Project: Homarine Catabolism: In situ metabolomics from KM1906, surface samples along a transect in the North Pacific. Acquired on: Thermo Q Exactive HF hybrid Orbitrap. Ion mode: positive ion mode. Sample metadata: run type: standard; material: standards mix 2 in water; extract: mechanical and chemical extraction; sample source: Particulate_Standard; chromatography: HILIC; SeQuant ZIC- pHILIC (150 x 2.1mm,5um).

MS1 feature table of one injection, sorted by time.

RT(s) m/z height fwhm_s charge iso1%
1160 195.088 2.6e4 46 - -
1160 174.113 2.5e4 94 - -
1160 456.883 2.4e4 36 - -
1160 355.934 2.3e4 237 - -
1160 153.127 2.2e4 65 - -
1160 252.046 2.1e4 29 - -
1161 146.118 1.4e5 4 - -
1161 139.123 1.0e5 10 - -
1161 104.107 6.5e4 6 - -
1161 77.039 6.1e4 146 - -
1161 232.154 2.6e4 7 - -
1165 660.816 2.7e4 65 - -
1168 398.913 4.3e4 230 - -
1170 142.948 2.4e4 153 - -
1172 321.914 4.1e4 31 - -
1173 159.066 2.5e4 60 - -
1173 248.170 2.1e4 63 - -
1176 312.987 2.2e4 96 - -
1178 230.916 6.2e4 191 - -
1178 362.929 3.0e4 91 - -
1179 600.850 2.9e4 80 - -
1180 522.872 2.5e4 165 - -
1180 191.164 2.5e4 143 - -
1180 356.280 2.1e4 13 - -
1181 357.973 2.1e4 30 - -
1182 93.041 2.2e4 28 - -
1182 208.127 2.1e4 44 - -
1183 383.877 2.9e4 172 - -
1184 142.061 2.7e4 165 - -
1185 60.058 7.3e4 11 - -
1189 474.894 1.2e5 257 - -
1190 322.910 1.1e5 257 - -
1192 60.058 7.1e4 24 - -
1197 164.136 2.2e4 64 - -
1198 71.050 2.2e4 56 - -
1200 300.928 3.7e4 256 - -
1204 202.144 2.2e4 50 - -
1207 582.839 4.3e4 138 - -
1207 114.055 2.3e4 239 - -
1211 105.070 2.2e4 37 - -
1215 581.843 2.3e4 15 - -
1215 67.042 2.3e4 32 - -
1215 125.038 2.2e4 92 - -
1217 234.077 8.3e4 255 - -
1218 60.058 7.3e4 7 - -
1219 462.147 2.1e4 57 - -
1221 275.931 2.1e4 38 - -
1223 239.128 2.9e4 161 - -
1223 211.096 2.8e4 25 - -
1223 157.086 2.4e4 212 - -
1229 440.906 2.9e4 86 - -
1232 86.061 1.5e5 33 - -
1232 96.045 8.0e4 35 - -
1232 475.894 4.0e4 185 - -
1232 125.082 2.3e4 77 - -
1233 95.061 9.0e4 12 - -
1233 97.040 8.9e4 24 - -
1233 395.920 7.7e4 257 - -
1233 300.885 7.5e4 157 - -
1233 85.051 7.0e4 10 - -
1233 120.056 5.9e4 16 - -
1233 96.056 5.7e4 18 - -
1233 164.067 4.8e4 155 - -
1233 482.837 3.5e4 50 - -
1233 97.051 2.9e4 19 - -
1233 108.045 2.6e4 47 - -
1233 620.782 2.6e4 12 - -
1233 227.266 2.2e4 10 - -
1233 506.853 2.1e4 25 - -
1233 438.843 2.1e4 21 - -
1233 105.045 3.4e4 148 - -
1233 272.143 2.4e4 37 - -
1233 103.087 2.2e4 92 - -
1233 604.821 2.1e4 168 - -
1234 139.018 1.3e5 576 - -
1234 399.891 8.1e4 252 - -
1234 294.952 4.2e4 52 - -
1234 85.077 3.8e4 15 - -
1234 280.900 2.8e4 88 - -
1235 578.868 2.5e4 28 - -
1236 323.910 2.5e4 154 - -
1237 277.098 2.9e4 54 - -
1237 112.980 2.8e4 115 - -
1238 70.041 2.9e4 20 - -
1238 158.986 2.4e4 29 - -
1239 213.078 2.2e4 19 - -
1245 473.897 3.8e4 25 - -
1245 322.867 2.3e4 63 - -
1245 140.082 2.1e4 113 - -
1245 382.877 1.1e5 255 - -
1245 478.865 7.3e4 253 1 38
1246 252.046 3.5e4 14 - -
1247 86.061 1.6e5 17 - -
1247 356.881 6.8e4 156 1 24
1247 202.922 3.8e4 105 - -
1248 279.903 3.6e4 47 - -
1248 162.929 3.3e4 148 - -
1248 344.892 2.7e4 246 - -
1248 453.881 2.5e4 61 - -
1248 139.050 2.3e4 66 - -
1250 402.884 5.2e4 173 - -
1251 240.918 4.9e4 120 - -
1251 220.925 3.2e4 53 - -
1251 127.076 3.0e4 99 - -
1251 78.956 2.7e4 181 - -
1251 477.869 2.3e4 88 - -
1252 60.058 7.2e4 37 - -
1253 218.936 8.7e4 252 - -
1253 375.937 5.1e4 93 - -
1253 96.958 3.8e4 102 - -
1256 278.903 1.6e5 252 - -
1256 97.992 1.5e5 411 - -
1256 381.880 3.1e4 89 - -
1256 353.908 2.6e4 196 - -
1257 422.869 7.0e4 225 - -
1258 144.928 6.9e4 173 - -
1260 460.855 3.1e4 81 - -
1260 122.007 2.4e4 112 - -
1262 198.001 3.9e4 124 - -
1262 108.081 2.3e4 174 - -
1264 316.188 2.6e4 75 - -
1266 234.918 7.2e4 155 - -
1267 93.070 2.2e4 230 - -
1267 157.086 2.2e4 54 - -
1268 86.061 1.4e5 12 - -
1269 121.966 4.3e4 224 - -
1269 181.939 2.7e4 46 - -
1269 109.065 2.2e4 77 - -
1270 120.024 4.4e4 74 - -
1270 116.002 2.2e4 99 - -
1271 660.816 2.8e4 68 - -
1271 123.965 2.4e4 185 - -
1272 164.921 3.6e4 119 - -
1273 113.108 1.3e5 33 - -
1273 142.939 2.8e4 146 - -
1274 86.061 1.5e5 5 - -
1279 130.967 2.8e4 55 - -
1281 252.144 2.5e4 289 - -
1284 60.058 5.9e4 8 - -
1284 378.903 4.4e4 92 - -
1285 556.842 2.3e4 34 - -
1286 273.127 2.4e4 93 - -
1286 317.943 3.1e4 123 - -
1287 313.983 6.7e4 214 - -
1287 197.017 2.8e4 35 - -
1287 202.144 2.3e4 73 - -
1289 404.859 2.5e4 59 - -
1290 401.887 7.7e4 256 - -
1290 81.070 2.3e4 75 - -
1291 123.041 1.1e5 355 - -
1292 318.939 1.2e5 174 1 19
1292 412.889 2.4e4 103 - -
1293 137.057 4.2e4 9 - -
1293 370.982 2.2e4 97 - -
1294 112.062 1.6e5 12 - -
1294 85.051 4.7e4 10 - -
1296 373.948 2.4e4 20 - -
1296 620.781 2.2e4 48 - -
1297 312.987 2.2e4 48 - -
1298 140.959 5.7e4 148 - -
1298 416.847 2.7e4 18 - -
1298 173.081 2.6e4 26 - -
1298 70.041 2.3e4 18 - -
1299 438.843 2.3e4 65 - -
1300 374.903 3.6e4 49 - -
1301 311.945 3.3e4 104 - -
1301 104.107 2.2e4 60 - -
1302 86.061 1.6e5 35 - -
1302 274.910 2.7e4 7 - -
1303 195.122 2.2e4 106 - -
1303 154.061 2.2e4 61 - -
1304 143.040 1.3e5 149 - -
1305 274.932 1.4e5 178 - -
1305 168.946 8.0e4 152 - -
1305 338.870 3.6e4 93 - -
1305 137.984 2.7e4 199 - -
1305 346.982 2.4e4 124 - -
1308 170.118 2.2e4 129 - -
1308 147.080 2.1e4 43 - -
1310 141.051 5.9e4 60 - -
1311 351.938 4.6e4 104 - -
1311 378.862 4.2e4 63 - -
1313 452.881 8.4e4 91 1 22
1313 352.909 7.5e4 179 - -
1313 193.095 2.1e4 21 - -
1314 119.040 4.5e4 116 - -
1314 260.151 3.8e4 31 - -
1315 60.058 5.6e4 17 - -
1315 290.906 2.6e4 79 - -
1315 324.077 2.3e4 24 - -
1316 275.931 2.6e4 6 - -
